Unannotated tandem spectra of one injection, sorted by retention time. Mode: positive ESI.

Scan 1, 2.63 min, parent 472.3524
83.085,42
123.079,92
126.093,51
131.086,79
145.101,56
147.046,57
149.094,132
151.102,52
157.099,204
161.131,56
163.108,43
166.086,186
171.118,76
175.113,81
180.103,62
197.130,57
211.148,69
252.041,50
253.194,340
271.208,579
272.152,74
272.215,72
273.232,44
303.170,52
344.176,147
345.180,999
346.187,177
347.178,59
383.294,275
394.314,85
412.320,385
413.329,206
431.089,42
454.333,72
463.228,43
470.261,290

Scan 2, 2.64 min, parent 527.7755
97.027,72
109.100,69
114.092,87
115.038,81
124.110,60
126.126,141
127.037,61
133.100,100
145.049,190
147.116,138
157.102,262
159.116,103
163.061,79
253.195,401
254.200,110
271.207,78
329.082,111
396.325,66
414.337,678
415.339,204
446.740,96
452.736,86
456.199,574
456.700,185
461.743,221
462.243,120
479.140,232
518.759,999
519.260,684
519.762,269
520.264,77

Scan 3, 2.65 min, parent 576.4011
109.100,62
114.090,138
121.100,59
124.110,65
126.127,110
131.085,45
133.100,74
143.085,42
145.050,43
145.100,60
147.116,141
157.101,314
159.116,112
171.117,59
173.132,45
197.132,47
211.147,43
253.195,999
254.199,183
271.206,211
272.210,52
396.326,56
433.258,47
558.379,900
559.381,330
560.383,75

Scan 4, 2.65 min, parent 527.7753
85.027,57
97.028,67
109.100,68
114.091,65
115.037,65
121.099,54
124.112,91
126.126,137
127.038,111
133.101,80
145.048,153
145.101,69
147.117,122
157.100,304
159.116,117
253.195,380
254.199,91
271.206,77
329.084,86
396.326,106
414.337,615
415.340,146
446.737,87
452.739,59
456.199,409
456.701,170
457.203,67
461.744,222
462.244,86
479.139,161
518.759,999
519.259,560
519.760,263
520.264,80

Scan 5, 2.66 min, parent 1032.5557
115.039,45
127.039,56
133.049,51
145.049,174
163.060,153
253.195,200
271.206,103
295.102,112
325.112,77
378.315,47
396.327,551
397.331,156
414.337,999
415.340,249
416.344,45
576.389,428
577.394,129
870.478,65
900.493,81
1014.526,70

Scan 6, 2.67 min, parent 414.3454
107.085,98
109.102,88
114.093,51
121.100,140
124.112,103
126.127,138
131.086,69
133.101,95
143.086,48
145.101,138
147.115,208
149.098,48
151.113,54
157.102,328
158.103,49
159.117,174
160.122,45
161.133,102
171.117,122
173.131,69
175.110,198
183.119,42
185.134,59
197.131,87
211.147,50
213.165,47
225.162,58
227.178,31
253.196,999
254.200,161
255.211,75
271.205,669
272.209,165
273.219,58
396.327,862
397.329,241

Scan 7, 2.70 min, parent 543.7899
85.029,217
97.026,178
105.069,155
110.071,167
119.086,118
121.100,141
124.111,130
126.128,265
127.037,162
145.050,565
146.051,118
156.076,194
159.113,137
161.133,776
162.137,284
163.064,126
253.194,166
255.211,540
256.210,137
273.223,150
276.000,119
329.080,182
398.344,123
414.339,269
416.353,999
417.353,320
463.253,182
472.209,491
472.715,146
473.223,211
474.364,157
509.151,425
534.770,310
535.257,248

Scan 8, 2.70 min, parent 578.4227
107.083,23
109.101,21
114.091,54
124.113,23
126.128,33
133.100,23
145.101,37
147.116,76
157.100,32
159.118,39
161.133,94
173.132,32
253.196,174
254.200,38
255.211,360
256.215,52
271.206,46
273.223,41
433.258,36
435.277,72
558.378,130
559.383,53
560.397,222
561.398,78
576.390,999

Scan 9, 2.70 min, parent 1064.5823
97.029,90
127.038,82
144.138,50
145.048,402
147.046,66
161.137,66
163.057,237
177.052,49
194.091,58
255.212,255
256.209,52
273.218,228
274.221,104
285.074,53
325.111,95
326.116,61
398.339,156
416.311,129
416.353,999
417.350,214
418.366,119
435.275,182
578.404,362
579.407,147
622.038,85
740.462,71
902.501,121
955.516,53
1033.579,66
1046.583,61
1062.538,63

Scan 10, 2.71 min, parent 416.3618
105.066,38
107.085,60
114.090,71
115.095,33
124.111,58
133.099,53
135.113,50
145.100,57
147.115,117
157.101,115
159.116,97
161.132,493
162.135,46
171.120,30
173.134,80
183.126,45
199.151,32
213.158,34
235.129,29
249.138,86
253.195,146
254.199,47
255.211,457
256.214,66
271.205,122
272.207,40
273.221,390
274.229,90
293.132,33
294.137,999
295.142,178
396.322,160
397.331,29
398.341,364
399.341,91
414.337,663

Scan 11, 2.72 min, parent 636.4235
131.085,36
147.117,36
149.096,123
161.132,87
163.112,60
255.211,461
256.214,85
273.222,76
435.275,285
436.278,86
547.364,172
548.368,63
558.380,67
559.378,33
576.390,999
577.394,353
578.396,71
618.402,105
619.404,38

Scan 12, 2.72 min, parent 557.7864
115.038,25
121.101,29
127.040,24
131.085,58
140.107,27
145.049,42
145.102,21
147.115,21
149.096,126
161.133,127
162.133,25
163.111,62
255.211,74
256.215,25
273.221,36
414.337,76
415.341,26
435.274,32
457.207,584
457.709,287
458.211,93
458.712,21
461.748,22
474.357,44
479.139,35
513.251,50
513.755,23
518.760,103
519.257,127
519.755,58
527.765,999
528.268,553
528.768,199
529.270,48
548.771,55
549.273,24

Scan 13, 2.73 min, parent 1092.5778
115.038,22
127.039,27
133.049,25
145.050,72
149.095,44
163.059,71
166.122,22
180.138,20
255.211,71
273.222,73
295.102,40
325.113,27
385.313,31
414.335,32
435.273,24
1003.506,27
1032.536,999
1033.540,499
1034.545,163
1035.545,33
1074.546,38
1075.550,21

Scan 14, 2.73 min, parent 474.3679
121.102,35
131.084,81
133.100,24
135.117,32
145.102,27
147.116,64
149.096,208
150.101,21
159.115,30
161.132,255
162.132,47
163.112,105
173.130,24
255.211,289
256.216,71
273.222,999
274.225,192
357.281,35
385.311,275
386.316,78
396.325,132
397.324,59
414.337,855
415.340,311
416.346,30
456.347,86
457.351,39

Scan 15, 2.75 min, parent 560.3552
105.069,64
107.084,64
119.084,48
124.109,49
131.087,151
133.086,99
140.104,85
145.103,104
147.115,75
149.095,312
161.131,355
163.110,165
255.211,160
317.688,66
363.060,63
389.714,51
416.352,115
457.208,758
457.709,453
458.210,150
470.733,127
479.141,104
518.761,165
519.254,130
519.754,110
527.765,999
528.268,473
528.772,434
529.275,114
536.754,148
537.251,82
548.769,78
557.773,214
558.279,77
558.381,516

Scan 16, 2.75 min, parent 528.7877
97.028,62
114.091,58
124.111,59
126.127,84
127.038,69
145.049,99
147.117,90
161.133,322
255.211,199
273.221,65
416.353,521
417.357,162
447.748,91
453.747,70
457.208,999
457.710,434
458.211,140
462.754,161
463.254,87
479.139,125
519.769,979
520.268,660
520.770,249
521.270,66

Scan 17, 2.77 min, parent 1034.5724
115.038,84
145.049,216
163.060,241
255.212,250
273.221,249
295.103,92
325.114,83
398.343,251
416.353,999
417.356,281
435.275,166
578.407,388
579.411,134
1016.545,92

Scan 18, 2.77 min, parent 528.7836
85.028,52
97.027,92
107.084,51
114.091,63
115.039,99
124.111,67
126.127,89
127.038,83
145.049,176
145.101,51
147.117,97
161.132,390
162.136,47
163.060,49
255.212,283
256.216,52
273.223,68
329.084,58
358.173,85
398.345,66
416.353,638
417.357,185
447.748,78
453.748,73
457.208,931
457.710,415
458.211,122
462.753,191
463.252,81
479.140,144
519.769,999
520.268,681
520.769,260
521.268,69

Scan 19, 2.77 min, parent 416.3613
105.069,39
107.085,48
109.101,31
114.091,70
119.086,26
121.101,30
124.111,57
126.127,106
133.101,38
135.116,45
145.101,68
147.117,169
149.132,34
151.112,27
159.117,116
161.133,997
162.136,122
163.112,58
173.133,67
185.133,31
199.148,44
213.164,31
215.180,31
255.211,718
256.215,149
273.222,999
274.225,193
398.343,902
399.346,264
400.347,31

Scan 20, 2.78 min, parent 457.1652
85.027,423
91.038,61
97.027,725
98.032,48
99.043,61
103.037,35
109.028,231
115.038,677
116.040,44
127.039,651
128.041,43
133.049,202
145.050,999
146.054,53
163.060,165
169.054,24
181.051,29
193.051,50
211.059,42
223.061,52
229.073,22
241.072,131
259.084,73
295.107,73

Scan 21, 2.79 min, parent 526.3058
85.027,53
97.028,101
107.085,48
114.090,65
115.039,119
124.111,83
126.128,92
127.038,115
133.049,49
145.050,228
145.100,56
147.117,93
161.132,358
163.061,64
255.212,349
256.215,55
273.223,77
329.085,63
358.175,55
398.345,74
416.354,859
417.357,251
418.358,48
447.746,70
453.752,61
457.208,839
457.710,327
458.209,56
462.753,159
463.255,77
479.139,150
519.769,999
520.268,531
520.767,142

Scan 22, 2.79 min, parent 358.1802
97.027,108
98.972,155
105.068,119
107.084,106
109.028,72
116.985,87
119.086,82
126.127,135
143.002,116
145.102,82
146.997,114
147.117,165
158.997,179
159.118,193
161.012,78
161.133,578
170.997,100
173.133,159
177.007,204
189.009,165
191.040,98
195.003,69
201.008,401
213.009,105
219.019,409
225.006,83
237.028,999
255.039,112
255.213,383
256.214,145
261.029,237
273.222,151
279.038,281
303.041,120
316.266,95
345.050,76

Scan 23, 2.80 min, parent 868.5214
868.507,999

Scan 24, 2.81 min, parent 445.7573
85.024,40
98.095,76
114.088,23
123.048,21
128.067,29
145.106,22
147.065,21
156.101,24
159.119,22
161.132,117
162.135,24
163.109,24
253.198,30
255.214,97
273.223,215
380.342,27
383.298,28
398.261,25
398.344,999
399.346,421
400.349,69
412.321,55
428.318,131
429.322,66
430.333,685
431.334,57

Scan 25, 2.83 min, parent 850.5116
850.495,999

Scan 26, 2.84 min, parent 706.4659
124.086,46
159.097,36
183.148,40
399.113,57
602.021,69
644.007,70
704.307,38
704.440,334
706.457,999

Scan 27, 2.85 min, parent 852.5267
850.497,999

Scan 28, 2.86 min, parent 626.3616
133.085,52
177.113,45
221.138,30
331.951,22
476.994,29
478.996,40
540.012,34
541.012,105
542.018,22
559.026,28
622.038,46
623.035,999
623.340,21
624.036,343

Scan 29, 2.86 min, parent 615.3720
87.043,100
89.058,194
107.064,54
117.081,59
131.070,70
133.085,999
134.089,60
144.079,84
166.086,67
175.095,77
177.113,829
178.113,61
199.091,78
221.138,281
239.153,84
283.166,112
284.182,56
292.133,59
303.131,65
306.164,53
331.171,97
338.209,54
339.223,67
375.195,86
391.199,60
398.345,123
479.256,54
523.274,85
569.319,81
595.338,58

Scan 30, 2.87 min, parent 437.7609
85.026,170
98.094,448
100.027,109
126.121,109
127.134,118
129.050,192
145.048,219
146.055,145
253.196,168
277.107,129
319.962,108
337.204,142
339.221,260
340.219,146
380.324,112
398.344,999
399.345,267
416.356,255
417.358,157

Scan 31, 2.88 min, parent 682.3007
119.049,21
147.044,97
175.040,31
177.055,37
179.070,121
180.076,24
207.066,329
208.068,51
221.082,999
222.085,137
403.140,27
623.215,69

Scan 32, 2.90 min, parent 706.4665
644.016,999

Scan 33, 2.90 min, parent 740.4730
93.070,56
97.029,58
114.093,70
124.109,52
126.128,79
127.039,186
145.022,56
145.052,197
145.100,122
147.115,110
151.110,46
159.114,57
161.136,74
163.061,136
177.054,63
207.065,109
209.084,77
251.094,367
255.211,999
256.217,211
273.227,150
274.229,75
399.327,54
399.353,105
416.347,49
597.331,126
722.394,51
722.452,424
723.454,176
724.453,98

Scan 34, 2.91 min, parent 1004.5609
133.051,31
145.051,28
259.105,22
273.225,23
398.357,23
416.357,95
622.051,35
985.716,23
1004.547,999

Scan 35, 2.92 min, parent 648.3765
89.058,263
133.086,999
134.089,144
144.078,289
166.087,181
175.073,144
175.098,118
177.115,827
199.096,120
210.123,131
221.139,287
283.181,353
331.175,142
393.214,151
479.250,149
481.261,161
525.303,140
551.310,130
595.332,143
613.349,174
622.040,187
645.373,198
645.860,448
646.356,338

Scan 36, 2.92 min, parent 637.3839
89.060,217
111.072,52
130.088,56
133.086,999
155.078,56
177.111,833
178.113,54
179.071,65
220.129,57
221.139,272
222.148,62
265.168,53
283.168,106
287.145,60
331.169,87
347.172,61
375.192,135
419.220,84
463.247,57
507.286,84
526.297,54
567.317,74
576.391,60
582.022,68
595.339,63
602.030,238
611.333,115
622.033,92

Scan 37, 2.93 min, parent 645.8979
133.087,999
142.035,76
166.092,135
177.112,554
178.119,86
210.111,80
221.143,300
222.141,127
265.172,104
283.175,160
287.153,105
347.141,78
349.175,80
419.234,137
522.263,97
523.276,168
540.002,87
595.334,93
644.024,589

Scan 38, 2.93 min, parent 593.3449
285.161,23
325.160,24
343.168,489
344.175,999
345.178,217
346.177,23
468.253,186
469.260,136
470.260,43
593.336,239

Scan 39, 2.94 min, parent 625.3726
331.957,21
393.973,35
413.980,22
415.976,25
455.991,31
468.252,48
475.999,35
477.993,67
540.010,152
541.012,45
558.019,51
593.337,26
622.033,999
623.036,307

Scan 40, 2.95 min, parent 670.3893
89.056,35
118.097,18
133.085,142
144.074,25
177.055,20
177.115,104
188.102,18
199.097,19
210.121,34
211.082,21
221.143,63
260.109,21
283.176,26
287.160,22
419.143,18
430.076,19
431.093,19
540.027,32
561.011,22
582.000,21
602.021,61
622.027,93
667.376,30
667.868,51
668.368,27
670.380,999

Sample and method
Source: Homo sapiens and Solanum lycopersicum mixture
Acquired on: maXis
This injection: material: mixture of human serum (NIST SRM 1950), human fecal extracts and tomato seedling extract; serum percent: 20; extract: 70/30 methanol/water, SPE Oasis HLB
Data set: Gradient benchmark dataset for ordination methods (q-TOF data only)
